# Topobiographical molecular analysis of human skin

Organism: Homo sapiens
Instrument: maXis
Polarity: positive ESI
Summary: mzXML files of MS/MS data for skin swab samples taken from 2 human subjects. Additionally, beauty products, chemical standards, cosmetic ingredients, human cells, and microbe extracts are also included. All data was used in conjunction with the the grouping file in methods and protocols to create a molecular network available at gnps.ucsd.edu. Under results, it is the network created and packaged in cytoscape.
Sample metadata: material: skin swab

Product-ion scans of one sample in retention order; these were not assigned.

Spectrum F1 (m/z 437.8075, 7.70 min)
{117.093, 333} {173.154, 902} {215.167, 347} {216.810, 347} {231.190, 763} {243.174, 861} {247.154, 430} {250.104, 458} {339.286, 999} {340.292, 375} {419.241, 791} {426.807, 639} {427.303, 708} {434.797, 569}

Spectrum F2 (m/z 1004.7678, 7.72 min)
{97.067, 589} {109.102, 589} {115.071, 999} {115.114, 666} {146.098, 666} {157.122, 923} {175.135, 589} {215.166, 923} {233.173, 897} {279.085, 692} {331.252, 666} {367.266, 615} {871.567, 640} {987.714, 743}

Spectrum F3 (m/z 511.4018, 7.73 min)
{157.122, 350} {206.138, 200} {215.162, 306} {261.706, 176} {502.875, 999} {503.376, 882} {503.694, 170} {503.876, 216} {504.872, 693} {505.358, 370} {505.857, 350} {508.361, 260} {508.692, 260} {509.382, 280}

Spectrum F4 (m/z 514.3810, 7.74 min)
{157.121, 500} {175.133, 254} {202.099, 229} {264.181, 258} {502.875, 999} {503.380, 737} {503.881, 337} {504.877, 341} {505.363, 570} {505.857, 645} {506.365, 408} {511.386, 408} {511.891, 525} {512.396, 283}

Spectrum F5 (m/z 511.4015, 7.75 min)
{157.122, 567} {215.162, 350} {264.178, 167} {290.719, 156} {291.223, 194} {502.875, 999} {503.375, 914} {503.878, 350} {504.869, 241} {505.354, 556} {505.854, 476} {506.357, 162} {508.355, 408} {509.011, 178}

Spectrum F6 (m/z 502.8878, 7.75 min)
{117.090, 386} {157.121, 999} {175.132, 406} {206.137, 270} {215.165, 593} {233.174, 406} {235.162, 249} {273.204, 498} {290.722, 240} {313.284, 224} {319.749, 261} {322.228, 253} {447.331, 253} {484.374, 245}

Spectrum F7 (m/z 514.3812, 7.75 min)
{117.091, 199} {157.122, 725} {206.137, 318} {235.161, 263} {293.204, 208} {502.879, 999} {503.376, 491} {503.879, 355} {505.355, 915} {505.854, 358} {506.358, 222} {511.391, 624} {511.886, 609} {512.394, 243}

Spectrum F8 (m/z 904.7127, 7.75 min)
{115.110, 307} {117.090, 328} {173.153, 999} {175.136, 237} {231.195, 496} {232.199, 237} {233.173, 356} {233.201, 196} {289.236, 272} {291.215, 489} {565.415, 203} {764.504, 265} {887.672, 412} {903.116, 189}

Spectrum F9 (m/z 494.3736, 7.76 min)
{115.075, 186} {117.090, 794} {157.123, 754} {173.153, 269} {175.133, 721} {215.164, 307} {233.174, 999} {291.216, 320} {465.341, 218} {482.855, 215} {483.357, 350} {485.334, 307} {491.368, 285} {491.875, 288}

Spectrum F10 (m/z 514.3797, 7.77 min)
{157.122, 435} {206.139, 232} {215.164, 280} {233.172, 227} {235.160, 219} {264.183, 236} {502.876, 999} {503.377, 530} {503.878, 252} {505.354, 612} {505.853, 344} {506.356, 223} {511.389, 667} {511.891, 487}

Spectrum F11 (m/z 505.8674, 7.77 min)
{117.091, 263} {157.122, 999} {175.132, 330} {206.137, 357} {215.163, 210} {233.172, 346} {235.160, 212} {245.165, 204} {264.182, 255} {273.202, 228} {291.219, 161} {502.875, 263} {503.373, 473} {503.876, 226}

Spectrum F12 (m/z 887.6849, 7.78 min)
{115.111, 270} {173.154, 999} {174.155, 163} {175.132, 155} {189.147, 117} {231.195, 905} {232.200, 181} {234.181, 107} {249.206, 166} {289.237, 420} {290.241, 122} {291.212, 143} {347.277, 306} {884.616, 120}

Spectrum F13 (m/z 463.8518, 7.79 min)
{115.112, 481} {117.088, 241} {173.153, 497} {174.155, 214} {214.154, 314} {231.195, 241} {272.198, 256} {453.351, 241} {453.857, 225} {455.329, 999} {455.826, 408} {456.331, 225} {461.358, 272} {461.869, 335}

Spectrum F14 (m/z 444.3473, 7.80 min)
{115.075, 171} {115.113, 444} {117.091, 879} {173.154, 704} {175.133, 999} {231.194, 188} {233.176, 726} {234.179, 184} {291.214, 423} {292.221, 324} {349.259, 273} {367.270, 184} {407.301, 286} {438.835, 205}

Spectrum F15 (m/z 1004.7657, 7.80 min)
{99.077, 308} {115.075, 241} {157.121, 999} {215.164, 675} {273.208, 283} {291.216, 350} {331.257, 333} {332.288, 233} {349.250, 333} {389.288, 516} {967.655, 441} {987.718, 708} {988.716, 308} {1000.703, 225}

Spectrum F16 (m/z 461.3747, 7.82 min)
{115.112, 358} {117.090, 90} {173.154, 736} {214.155, 351} {231.196, 213} {243.175, 255} {272.197, 153} {289.236, 97} {301.215, 126} {452.849, 566} {453.352, 292} {453.854, 122} {455.327, 999} {455.830, 431}

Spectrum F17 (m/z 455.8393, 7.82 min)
{115.111, 537} {117.090, 562} {173.153, 999} {175.133, 307} {214.153, 694} {231.194, 518} {233.175, 387} {243.174, 429} {289.238, 207} {301.216, 205} {347.277, 242} {369.257, 259} {452.849, 279} {453.351, 213}

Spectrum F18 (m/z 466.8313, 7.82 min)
{115.111, 312} {117.089, 279} {173.153, 699} {185.134, 333} {214.153, 932} {231.196, 405} {243.176, 400} {272.202, 331} {455.328, 999} {455.831, 927} {456.330, 480} {463.840, 808} {464.340, 625} {464.842, 372}

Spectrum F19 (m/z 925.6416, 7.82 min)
{247.931, 84} {319.936, 41} {321.930, 88} {341.938, 50} {543.966, 45} {545.957, 53} {565.965, 104} {566.957, 44} {657.971, 52} {677.980, 148} {789.996, 172} {922.011, 999} {923.013, 355} {924.016, 78}

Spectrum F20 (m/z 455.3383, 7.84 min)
{115.112, 497} {117.091, 290} {173.154, 999} {175.132, 194} {185.135, 183} {214.156, 423} {231.195, 323} {233.174, 201} {243.176, 271} {272.198, 157} {289.238, 174} {291.217, 176} {452.851, 257} {453.350, 115}

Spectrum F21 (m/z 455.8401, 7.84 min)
{115.111, 510} {117.090, 301} {173.154, 999} {174.157, 188} {175.132, 229} {185.133, 330} {214.155, 561} {231.195, 351} {233.175, 195} {243.175, 347} {269.718, 130} {272.195, 168} {289.237, 210} {453.350, 142}

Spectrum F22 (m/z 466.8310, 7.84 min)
{115.113, 348} {173.154, 732} {214.155, 835} {231.193, 295} {243.176, 941} {272.196, 294} {272.699, 295} {301.218, 322} {455.327, 999} {455.827, 884} {456.331, 437} {463.841, 817} {464.344, 546} {464.842, 290}

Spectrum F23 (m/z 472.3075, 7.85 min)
{115.111, 547} {173.153, 397} {191.021, 424} {209.031, 520} {217.144, 424} {264.071, 534} {307.096, 725} {309.109, 465} {313.273, 616} {423.191, 411} {455.373, 999} {463.316, 766} {463.817, 424} {470.802, 725}

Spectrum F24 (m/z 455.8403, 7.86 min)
{115.112, 493} {117.090, 208} {173.154, 999} {174.156, 120} {175.133, 238} {185.134, 253} {214.155, 552} {231.195, 408} {233.175, 250} {243.176, 273} {269.721, 107} {272.197, 135} {289.236, 112} {347.278, 125}

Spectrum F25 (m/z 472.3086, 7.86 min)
{174.161, 292} {191.024, 312} {193.015, 361} {247.047, 368} {249.064, 347} {251.060, 278} {290.096, 285} {305.088, 312} {307.097, 479} {313.273, 326} {362.135, 326} {455.370, 999} {456.376, 534} {470.791, 722}

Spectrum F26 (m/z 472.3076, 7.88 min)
{173.150, 533} {191.024, 613} {209.032, 409} {231.053, 409} {249.059, 375} {250.064, 454} {251.059, 363} {289.096, 386} {307.100, 386} {309.104, 420} {362.135, 465} {455.368, 999} {456.379, 579} {470.795, 613}

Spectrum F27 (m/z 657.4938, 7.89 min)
{117.090, 179} {133.085, 246} {175.133, 337} {177.114, 155} {221.137, 146} {233.176, 310} {265.164, 121} {291.213, 134} {313.313, 310} {327.201, 125} {415.253, 340} {639.504, 999} {640.510, 522} {641.509, 295}

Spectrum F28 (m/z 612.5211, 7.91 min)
{133.086, 111} {177.113, 140} {221.136, 68} {283.179, 54} {313.307, 81} {314.312, 61} {327.206, 60} {353.216, 67} {357.338, 132} {371.223, 235} {463.398, 53} {595.477, 999} {596.483, 400} {597.486, 109}

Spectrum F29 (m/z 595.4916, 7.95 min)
{117.094, 234} {133.085, 760} {175.094, 203} {177.111, 999} {199.127, 151} {221.139, 255} {309.194, 187} {313.307, 526} {314.865, 151} {357.334, 151} {371.226, 859} {372.226, 203} {507.417, 234} {551.450, 333}

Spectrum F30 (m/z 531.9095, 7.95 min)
{157.123, 742} {175.134, 164} {206.136, 202} {215.164, 265} {233.179, 314} {262.202, 191} {264.182, 153} {273.206, 300} {290.722, 298} {291.219, 221} {389.292, 147} {447.335, 207} {529.408, 999} {530.409, 622}

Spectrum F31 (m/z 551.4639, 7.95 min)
{117.091, 178} {133.085, 866} {157.122, 214} {177.111, 917} {178.116, 199} {221.138, 612} {225.252, 296} {265.164, 265} {269.285, 209} {313.311, 392} {314.310, 183} {327.200, 999} {357.337, 500} {463.397, 296}

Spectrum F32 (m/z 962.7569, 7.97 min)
{115.113, 442} {173.153, 999} {174.160, 245} {177.146, 279} {231.195, 530} {233.172, 286} {289.234, 612} {347.277, 353} {428.447, 326} {945.708, 469} {946.729, 258} {959.693, 299} {959.791, 598} {960.791, 482}

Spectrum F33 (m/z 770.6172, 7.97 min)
{133.085, 262} {173.153, 388} {177.110, 213} {221.136, 251} {231.194, 180} {243.172, 360} {323.208, 175} {753.566, 355} {755.583, 240} {766.593, 262} {767.096, 180} {768.061, 956} {768.567, 999} {769.065, 530}

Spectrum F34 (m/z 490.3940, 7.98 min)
{115.112, 315} {117.091, 329} {173.151, 309} {175.133, 309} {231.193, 271} {233.174, 241} {243.175, 194} {291.217, 278} {349.256, 205} {481.871, 999} {482.371, 473} {484.351, 533} {484.852, 298} {487.389, 292}

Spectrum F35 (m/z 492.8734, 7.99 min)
{115.112, 215} {117.090, 210} {173.153, 478} {175.134, 274} {231.195, 253} {233.174, 384} {243.176, 176} {289.236, 157} {481.870, 633} {482.372, 296} {482.877, 219} {484.347, 999} {484.851, 515} {490.382, 260}

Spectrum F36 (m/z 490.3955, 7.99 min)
{115.112, 226} {117.090, 265} {173.153, 557} {175.132, 280} {231.195, 265} {233.174, 512} {269.717, 172} {270.218, 156} {481.871, 999} {482.371, 500} {484.351, 689} {484.852, 450} {487.385, 724} {488.388, 370}

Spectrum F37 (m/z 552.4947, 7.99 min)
{157.122, 230} {175.132, 250} {205.144, 259} {225.257, 230} {239.088, 230} {279.225, 240} {313.319, 221} {327.199, 394} {357.332, 221} {507.426, 999} {527.979, 384} {537.973, 240} {538.005, 355} {550.475, 365}

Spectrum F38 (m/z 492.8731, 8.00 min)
{115.112, 264} {117.091, 232} {173.154, 999} {175.133, 422} {214.155, 296} {231.194, 245} {233.175, 355} {243.175, 273} {269.720, 222} {481.870, 786} {482.373, 895} {484.350, 976} {484.849, 558} {490.386, 463}

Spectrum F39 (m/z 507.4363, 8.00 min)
{133.087, 410} {173.154, 109} {177.111, 247} {195.120, 117} {221.138, 103} {225.258, 168} {280.181, 114} {283.175, 372} {406.353, 114} {407.351, 147} {427.338, 999} {428.343, 348} {463.401, 684} {464.400, 166}

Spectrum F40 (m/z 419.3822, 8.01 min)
{105.070, 53} {107.073, 58} {121.103, 53} {127.151, 50} {133.085, 317} {134.090, 53} {141.165, 67} {151.098, 94} {155.177, 89} {177.113, 192} {195.122, 999} {196.129, 58} {269.284, 67} {371.327, 50}

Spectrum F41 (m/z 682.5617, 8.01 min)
{133.086, 265} {177.111, 300} {221.139, 135} {327.202, 170} {337.098, 170} {339.333, 160} {407.245, 140} {415.264, 220} {472.404, 210} {523.259, 165} {662.641, 175} {665.521, 999} {666.525, 325} {666.634, 230}

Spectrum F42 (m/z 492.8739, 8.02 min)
{115.112, 211} {117.091, 161} {173.153, 511} {214.154, 225} {231.195, 252} {243.175, 200} {269.718, 148} {272.197, 209} {481.871, 519} {482.372, 335} {484.349, 999} {484.851, 321} {490.385, 191} {490.885, 164}

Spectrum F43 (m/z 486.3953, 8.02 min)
{115.111, 329} {117.091, 318} {173.153, 999} {174.154, 114} {175.132, 206} {185.136, 173} {214.156, 112} {231.196, 402} {233.173, 200} {289.238, 265} {291.218, 109} {371.243, 134} {405.354, 146} {429.281, 109}

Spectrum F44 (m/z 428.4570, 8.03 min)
{147.116, 111} {169.048, 92} {171.135, 97} {216.930, 87} {261.124, 92} {300.027, 97} {367.403, 111} {380.419, 69} {392.434, 69} {394.437, 97} {410.436, 999} {411.440, 230} {412.453, 78}

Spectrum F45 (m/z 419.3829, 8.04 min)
{97.104, 77} {111.118, 68} {127.148, 111} {133.086, 337} {141.161, 103} {151.094, 103} {169.197, 106} {177.111, 223} {195.122, 999} {196.128, 117} {225.260, 100} {226.258, 86} {313.305, 123} {314.311, 71}

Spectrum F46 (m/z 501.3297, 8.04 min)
{132.978, 293} {161.008, 321} {173.152, 478} {233.171, 407} {247.046, 528} {249.065, 343} {251.056, 293} {251.163, 285} {338.235, 300} {405.357, 314} {422.383, 614} {492.334, 999} {492.837, 450} {493.337, 428}

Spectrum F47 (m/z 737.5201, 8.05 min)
{115.076, 117} {115.111, 345} {116.116, 101} {117.091, 757} {173.153, 999} {174.153, 108} {175.133, 859} {176.137, 136} {203.164, 89} {231.195, 206} {233.175, 581} {234.178, 106} {291.216, 290} {349.257, 162}

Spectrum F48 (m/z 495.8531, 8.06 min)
{115.111, 203} {173.153, 395} {214.155, 243} {231.195, 109} {243.176, 307} {272.197, 166} {272.698, 136} {301.218, 102} {484.349, 644} {484.850, 561} {485.350, 269} {492.862, 999} {493.363, 654} {493.865, 285}

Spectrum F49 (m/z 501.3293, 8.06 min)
{115.111, 297} {117.089, 200} {173.152, 354} {189.004, 234} {209.030, 320} {247.048, 548} {249.051, 211} {305.091, 223} {347.135, 200} {362.142, 411} {407.186, 200} {492.331, 999} {492.836, 308} {499.819, 320}

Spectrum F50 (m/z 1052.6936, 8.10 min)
{967.693, 999} {968.694, 509} {969.696, 156} {970.696, 58} {1003.612, 50}

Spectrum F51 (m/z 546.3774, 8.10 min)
{125.131, 79} {125.988, 102} {146.115, 87} {148.061, 87} {239.149, 145} {449.382, 999} {450.382, 283} {451.397, 79} {457.277, 79} {466.406, 224} {521.795, 79} {533.440, 138} {543.307, 79} {543.398, 102}

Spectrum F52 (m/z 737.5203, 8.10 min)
{115.074, 104} {115.111, 381} {117.090, 825} {159.137, 102} {173.153, 999} {174.155, 164} {175.132, 811} {203.164, 103} {231.196, 241} {233.174, 632} {234.178, 138} {291.217, 354} {349.260, 130} {407.297, 122}

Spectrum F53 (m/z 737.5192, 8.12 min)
{115.075, 111} {115.111, 458} {117.091, 852} {173.153, 999} {174.154, 144} {175.133, 754} {176.135, 112} {231.195, 251} {233.174, 438} {234.178, 89} {289.235, 99} {291.216, 351} {349.258, 172} {407.297, 159}

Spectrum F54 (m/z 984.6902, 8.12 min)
{117.090, 396} {173.154, 999} {231.195, 584} {243.184, 396} {269.719, 396} {270.216, 414} {293.192, 471} {298.731, 471} {501.879, 490} {561.399, 434} {626.983, 434} {799.523, 414} {982.125, 528} {982.866, 509}

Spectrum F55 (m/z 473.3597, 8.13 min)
{115.112, 432} {117.091, 765} {173.153, 999} {174.153, 100} {175.133, 892} {176.136, 118} {203.162, 108} {231.194, 179} {233.175, 936} {291.217, 604} {292.216, 114} {349.259, 325} {407.298, 160} {465.341, 114}

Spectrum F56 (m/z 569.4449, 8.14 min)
{115.075, 118} {157.122, 364} {175.130, 108} {206.138, 130} {215.161, 284} {235.160, 116} {290.727, 128} {291.221, 156} {322.217, 124} {560.917, 999} {561.420, 695} {561.921, 154} {563.396, 238} {563.900, 158}

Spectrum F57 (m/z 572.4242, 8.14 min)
{157.122, 296} {158.125, 159} {215.164, 385} {262.203, 147} {493.407, 185} {560.918, 532} {561.419, 639} {561.922, 369} {562.421, 179} {563.397, 310} {563.895, 282} {569.430, 703} {569.935, 999} {570.434, 369}

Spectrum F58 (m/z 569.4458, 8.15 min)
{115.073, 121} {117.091, 145} {157.122, 474} {215.163, 123} {233.174, 103} {235.157, 152} {273.207, 123} {290.722, 105} {560.918, 999} {561.421, 722} {561.922, 234} {562.420, 124} {563.394, 291} {563.893, 171}

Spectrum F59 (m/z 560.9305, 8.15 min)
{115.077, 341} {117.090, 445} {157.122, 999} {158.126, 251} {206.140, 348} {215.164, 412} {233.174, 280} {235.162, 277} {290.721, 277} {291.220, 306} {319.742, 258} {331.246, 225} {389.290, 248} {447.330, 248}

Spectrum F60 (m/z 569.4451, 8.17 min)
{115.074, 146} {157.122, 423} {175.132, 86} {215.163, 146} {233.174, 143} {290.724, 152} {291.220, 79} {319.750, 124} {331.250, 85} {560.917, 999} {561.420, 766} {561.921, 142} {563.395, 284} {563.897, 187}
